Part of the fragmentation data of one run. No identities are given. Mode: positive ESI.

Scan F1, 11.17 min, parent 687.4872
680.464 34
679.461 75
622.423 34
621.419 64
563.376 67
554.371 27
525.353 43
506.338 25
505.335 76
496.832 33
496.330 66
467.810 36
467.311 89
447.294 81
438.792 41
438.291 100
409.772 30
409.268 79
389.253 65
380.248 61
371.243 27
351.230 31
331.212 25
313.202 30
233.178 27
186.128 33
175.138 40
117.096 46

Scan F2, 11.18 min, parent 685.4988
682.461 26
680.462 31
679.458 87
622.420 30
621.418 76
563.377 74
554.371 28
525.351 44
506.338 25
505.335 90
496.831 35
496.329 50
467.811 36
467.310 68
447.293 100
438.791 34
438.289 78
409.268 55
389.252 67
380.248 49
371.242 25
331.210 26
313.201 27
233.178 31
186.128 33
175.137 51
157.126 29
117.096 62

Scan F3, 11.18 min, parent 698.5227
696.711 54
679.457 76
665.443 80
621.417 77
607.400 64
563.376 73
549.360 57
547.364 41
518.343 48
505.334 70
496.331 55
491.316 61
489.322 81
467.310 76
460.302 74
447.293 77
438.289 68
433.277 92
431.281 79
409.268 65
402.261 73
389.252 70
380.248 56
375.237 52
373.241 49
175.137 62
157.125 43
117.096 100

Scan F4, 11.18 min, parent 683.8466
680.463 35
679.458 100
622.421 28
621.416 80
563.376 78
554.373 32
525.852 25
525.352 46
505.335 91
496.833 32
496.330 64
467.811 36
467.311 83
447.293 96
438.792 39
438.289 88
409.770 36
409.269 81
389.252 79
380.248 60
371.242 24
351.227 32
313.201 26
233.178 36
186.128 33
175.136 51
157.126 25
117.096 57

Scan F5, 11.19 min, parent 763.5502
739.486 40
738.505 25
737.500 45
681.439 26
679.459 40
621.417 23
563.375 33
555.365 30
526.342 35
505.331 38
497.321 33
496.327 26
468.303 46
467.310 30
449.273 29
447.297 51
439.278 45
438.286 27
410.260 25
409.267 26
391.232 26
389.251 39
233.178 34
186.129 25
175.137 67
157.127 43
117.096 100
115.079 30

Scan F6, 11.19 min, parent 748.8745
737.503 56
701.812 55
701.477 38
695.452 48
679.451 45
637.410 46
621.416 49
563.376 57
525.351 38
505.332 60
504.329 45
475.305 49
467.307 38
463.286 39
447.293 57
446.287 45
438.289 42
419.265 41
417.263 46
409.267 40
389.256 38
233.179 51
186.128 50
175.136 79
157.127 66
117.095 100
115.079 38
99.085 69

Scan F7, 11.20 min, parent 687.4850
680.463 41
679.459 99
622.419 32
621.417 79
563.375 72
554.372 39
525.852 30
525.352 52
505.333 81
496.831 40
496.331 71
467.811 45
467.309 89
447.293 100
438.791 40
438.289 98
409.771 35
409.268 87
389.252 79
380.749 27
380.248 67
371.243 30
351.227 39
313.200 32
233.178 30
186.128 34
175.137 38
117.095 57

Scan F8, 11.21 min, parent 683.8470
680.463 31
679.460 100
622.420 27
621.418 90
563.377 80
554.372 31
525.855 26
525.352 49
505.334 90
496.832 33
496.331 68
467.812 40
467.309 78
447.294 98
438.790 33
438.289 82
409.772 35
409.268 68
389.252 86
380.247 58
371.242 27
351.227 29
331.211 27
313.201 28
233.178 33
186.128 39
175.137 50
117.096 63

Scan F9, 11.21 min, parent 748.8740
737.500 66
701.813 52
695.449 56
679.458 61
621.417 53
563.373 59
533.349 58
521.328 47
505.333 79
504.330 59
496.331 46
475.308 61
467.311 64
460.300 47
447.293 76
446.287 57
438.289 48
417.266 51
409.270 48
405.244 44
389.249 54
233.179 54
175.137 91
157.127 68
117.096 100
115.080 51
99.086 51
87.049 46

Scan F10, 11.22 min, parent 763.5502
739.481 46
737.501 64
679.460 60
623.406 40
621.417 61
584.388 35
563.374 54
555.365 56
526.343 48
507.316 37
505.334 57
497.824 36
497.321 54
496.326 48
468.299 69
467.310 47
449.272 34
447.292 56
439.282 62
438.290 37
410.260 48
409.269 66
391.232 40
389.253 51
233.177 47
175.136 89
157.126 59
117.095 100

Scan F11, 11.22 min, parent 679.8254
621.418 70
564.380 20
563.376 86
554.373 20
525.351 27
506.337 20
505.334 92
496.332 40
467.811 24
467.309 54
447.294 100
438.793 20
438.290 47
409.268 49
389.252 69
380.247 31
371.243 21
351.227 20
313.200 21
233.177 40
186.128 25
175.136 59
157.126 32
157.108 24
117.095 74
115.080 22
108.090 27
99.085 24

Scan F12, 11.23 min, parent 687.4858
680.463 38
679.459 90
622.422 29
621.419 75
564.380 25
563.377 68
554.373 36
525.855 28
525.352 49
505.335 72
496.833 37
496.332 75
467.813 46
467.310 89
447.294 100
438.792 42
438.289 82
409.771 32
409.269 78
389.253 73
380.248 62
371.243 26
351.228 30
313.201 29
186.129 27
175.137 36
157.108 25
117.096 53

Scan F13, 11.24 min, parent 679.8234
622.422 19
621.418 83
563.378 75
525.353 33
506.340 20
505.335 96
496.333 42
467.810 23
467.311 63
447.294 100
438.291 43
409.269 50
389.252 68
380.248 31
371.242 19
351.229 21
331.212 19
313.201 26
233.178 48
186.129 31
175.137 75
157.126 39
157.109 20
117.096 83
115.081 29
108.091 22
99.085 30
87.049 21

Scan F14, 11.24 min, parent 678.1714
675.200 25
674.951 39
674.701 44
621.419 61
563.375 60
525.853 27
525.354 48
505.336 79
496.832 27
496.330 63
467.815 30
467.310 69
447.293 100
438.791 27
438.289 76
409.772 30
409.271 55
389.254 80
380.250 59
351.228 33
313.200 32
233.179 33
186.127 27
175.138 74
157.126 27
117.096 78
108.091 29
99.086 28

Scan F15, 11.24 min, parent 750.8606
737.500 74
701.814 39
695.454 45
679.459 66
621.418 48
563.377 47
562.369 51
533.348 67
525.352 41
505.335 60
504.329 84
496.332 44
475.308 82
467.312 62
463.288 42
447.295 100
446.288 71
438.288 64
417.267 63
409.271 53
405.248 48
389.250 48
388.248 56
380.248 43
175.136 49
157.128 45
117.096 82
99.086 42

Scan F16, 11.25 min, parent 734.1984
731.167 47
709.471 38
687.473 47
687.136 72
686.807 53
679.462 51
651.429 40
621.420 57
593.388 40
535.348 47
511.336 41
505.333 52
496.332 45
482.313 39
477.305 43
467.312 46
453.297 44
447.293 46
438.290 54
424.276 43
419.263 60
409.268 45
389.254 44
380.249 42
233.179 51
175.138 73
157.126 54
117.096 100

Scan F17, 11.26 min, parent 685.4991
680.465 36
679.461 100
622.424 29
621.420 83
563.377 85
554.375 29
525.855 27
525.352 39
505.336 88
496.834 32
496.333 56
467.812 35
467.312 72
447.295 100
438.792 33
438.291 79
409.771 30
409.270 67
389.253 77
380.248 48
371.244 24
351.229 28
313.201 26
233.178 27
186.128 30
175.137 40
157.126 26
117.096 64

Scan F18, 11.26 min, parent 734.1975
709.473 56
687.474 54
687.139 87
686.806 60
679.461 54
651.429 48
621.420 71
593.388 41
563.376 63
540.359 45
535.349 47
511.340 49
505.336 67
482.317 50
477.307 45
467.310 59
453.296 60
447.295 77
438.292 64
424.275 61
419.263 59
409.269 62
395.255 50
389.254 55
233.179 48
175.137 65
157.127 46
117.096 100

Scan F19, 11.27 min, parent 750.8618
737.503 77
695.457 52
679.463 70
637.414 47
621.418 63
591.391 50
563.378 65
562.370 50
533.351 71
505.340 74
504.329 73
496.331 63
475.307 76
467.311 75
463.291 53
447.295 80
446.287 100
438.792 53
438.290 76
417.267 82
409.270 55
405.249 63
389.253 52
388.247 54
175.136 66
157.127 46
117.096 78
99.086 55

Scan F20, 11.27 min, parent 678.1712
675.454 32
675.201 47
674.952 79
674.700 66
621.419 50
563.377 56
554.374 26
525.352 39
505.335 77
496.834 28
496.332 54
467.813 33
467.311 59
447.294 100
438.290 84
409.768 28
409.269 61
389.254 76
380.249 52
371.243 26
351.228 27
331.211 31
233.178 34
186.130 27
175.137 73
157.126 31
117.096 83
99.086 26

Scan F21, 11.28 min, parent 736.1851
709.468 56
687.140 72
686.807 47
679.464 77
651.429 51
621.419 54
563.377 55
540.357 48
525.352 47
511.337 72
505.335 67
496.334 51
482.317 74
477.305 65
467.310 77
453.798 54
453.294 76
447.295 76
438.291 100
424.777 47
424.275 75
419.263 58
409.268 70
395.254 63
389.255 52
186.130 48
175.138 55
117.096 69

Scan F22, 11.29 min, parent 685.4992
680.465 35
679.463 98
622.422 30
621.420 81
564.382 25
563.379 81
554.376 29
525.855 27
525.353 45
505.337 85
496.835 32
496.334 62
467.814 34
467.312 73
448.298 27
447.296 100
438.793 37
438.290 69
409.772 31
409.271 64
389.254 76
380.249 48
331.212 26
313.203 27
233.178 30
186.129 28
175.138 43
117.096 58

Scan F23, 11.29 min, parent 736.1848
736.174 100
709.474 6
687.142 5
679.464 7
651.431 5
621.422 6
593.389 5
540.359 6
525.353 5
511.340 7
505.340 7
496.332 6
482.318 9
467.312 9
453.296 9
447.297 7
438.293 8
424.275 9
419.265 7
409.271 7
395.253 7
389.255 6
380.250 5
366.236 5
313.203 5
175.138 6
157.127 5
117.096 8

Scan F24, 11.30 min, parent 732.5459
709.471 57
687.142 44
686.808 39
679.462 68
651.431 42
621.421 48
593.388 51
563.380 44
540.360 56
511.338 46
505.336 46
496.331 48
482.317 82
477.308 50
467.311 58
453.296 75
447.295 62
438.291 62
424.276 62
419.265 72
409.270 55
395.256 55
389.253 45
380.249 45
366.234 43
175.138 71
157.128 52
117.096 100

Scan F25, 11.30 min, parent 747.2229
737.507 85
695.456 52
687.470 55
679.463 71
621.419 99
563.379 55
562.375 60
533.352 69
505.336 83
504.331 90
496.334 53
475.814 60
475.313 95
467.311 81
463.291 63
447.293 100
446.288 74
438.292 78
417.268 90
409.270 63
405.248 53
389.252 61
388.247 67
233.180 53
175.138 82
157.127 65
117.096 90
99.085 64

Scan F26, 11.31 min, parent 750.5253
750.517 100
737.506 5
679.462 4
637.417 4
621.424 7
579.375 4
563.380 5
533.352 5
505.336 5
504.335 4
496.333 5
475.814 4
475.310 5
467.315 4
463.290 4
447.297 6
446.290 6
438.291 4
417.269 5
409.270 5
405.250 4
389.252 4
388.249 4
380.248 3
233.180 4
175.137 5
117.096 6
99.086 4

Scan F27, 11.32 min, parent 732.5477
709.476 62
679.465 70
651.433 58
621.424 60
563.379 51
540.363 46
535.349 41
511.339 48
505.339 56
496.334 61
482.819 38
482.319 77
477.306 43
467.314 64
453.298 99
447.296 72
438.292 67
424.276 81
419.266 52
409.273 60
395.257 58
389.255 58
366.236 45
361.224 47
233.180 47
175.138 53
157.127 48
117.097 100

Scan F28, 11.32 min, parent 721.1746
721.165 100
701.822 6
701.484 5
679.461 7
665.450 5
621.417 5
607.406 5
563.382 6
549.365 5
525.355 6
518.349 6
505.340 6
489.325 5
467.316 7
460.305 8
447.298 9
438.295 6
433.279 5
431.283 8
409.273 7
389.256 6
380.252 6
373.244 7
233.179 5
175.138 6
157.128 5
117.096 7
115.081 5

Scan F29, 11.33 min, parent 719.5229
716.828 73
716.492 88
716.160 77
701.816 45
679.463 67
665.449 70
621.422 61
563.379 91
549.361 58
525.356 48
518.349 50
505.339 62
496.334 58
491.323 59
489.319 65
467.313 70
460.306 58
447.297 98
438.796 45
438.292 50
433.281 63
431.285 86
409.272 75
389.257 83
233.179 47
175.139 81
157.127 47
117.096 100

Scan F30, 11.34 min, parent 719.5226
716.494 46
679.465 82
665.448 52
621.422 57
607.406 52
563.379 59
547.366 42
525.356 39
505.338 75
496.334 66
491.322 53
489.328 76
467.313 47
460.305 62
447.295 79
438.292 68
433.282 60
431.285 74
409.272 65
402.263 50
389.256 76
380.251 41
233.179 49
186.128 46
175.138 79
117.096 100
115.082 42
99.086 55

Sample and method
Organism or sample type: Mus musculus
MS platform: impact
Material: feces
Health: healthy
Time: day 21 post-infection
Latitude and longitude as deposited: 32.84 N, 117.26 W
Treatment: uninfected control
Method: LC-MS C18 positive ESI, maXis Impact
Infection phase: post
Extract: 50% methanol
